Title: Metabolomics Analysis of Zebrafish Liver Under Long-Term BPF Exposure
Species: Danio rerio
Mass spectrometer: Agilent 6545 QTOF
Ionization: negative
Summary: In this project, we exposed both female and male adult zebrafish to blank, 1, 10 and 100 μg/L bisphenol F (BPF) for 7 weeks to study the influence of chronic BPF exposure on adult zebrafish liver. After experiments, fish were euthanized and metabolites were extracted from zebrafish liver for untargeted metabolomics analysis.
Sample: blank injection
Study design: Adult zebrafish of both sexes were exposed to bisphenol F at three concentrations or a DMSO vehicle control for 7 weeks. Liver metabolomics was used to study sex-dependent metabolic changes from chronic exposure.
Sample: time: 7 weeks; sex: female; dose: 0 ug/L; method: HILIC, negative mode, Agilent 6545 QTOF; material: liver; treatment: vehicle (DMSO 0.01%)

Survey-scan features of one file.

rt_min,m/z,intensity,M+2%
6.46,209.0,1.1e3,-
6.46,270.1,8.4e2,-
6.50,145.1,6.3e4,3
6.50,154.1,3.0e3,-
6.50,127.1,1.6e3,-
6.50,291.1,1.2e3,-
6.50,125.0,7.4e2,-
6.51,194.9,1.1e3,-
6.53,319.0,5.5e3,-
6.53,250.0,9.5e2,-
6.53,252.1,7.8e2,-
6.56,195.1,2.2e3,-
6.56,302.1,1.9e3,-
6.56,411.2,1.8e3,-
6.56,129.0,1.0e3,-
6.58,131.0,5.8e3,-
6.58,487.2,2.2e3,-
6.58,143.0,7.5e2,-
6.60,154.9,8.7e2,-
6.61,191.0,2.8e3,-
6.61,205.0,2.5e3,-
6.61,305.0,1.7e3,-
6.61,255.2,1.5e3,-
6.61,209.0,1.5e3,-
6.63,173.0,5.5e3,-
6.63,337.1,3.1e3,-
6.63,473.2,2.0e3,-
6.65,255.0,1.3e3,-
6.66,238.0,1.7e3,-
6.66,359.2,8.5e2,-
6.68,664.1,3.0e3,-
6.68,278.0,8.9e2,-
6.70,286.1,2.6e3,-
6.70,446.1,9.8e2,-
6.71,146.0,4.4e3,-
6.71,104.0,2.6e3,-
6.71,278.0,1.0e3,-
6.73,232.9,1.3e3,-
6.73,101.0,9.1e2,-
6.75,236.0,2.4e3,-
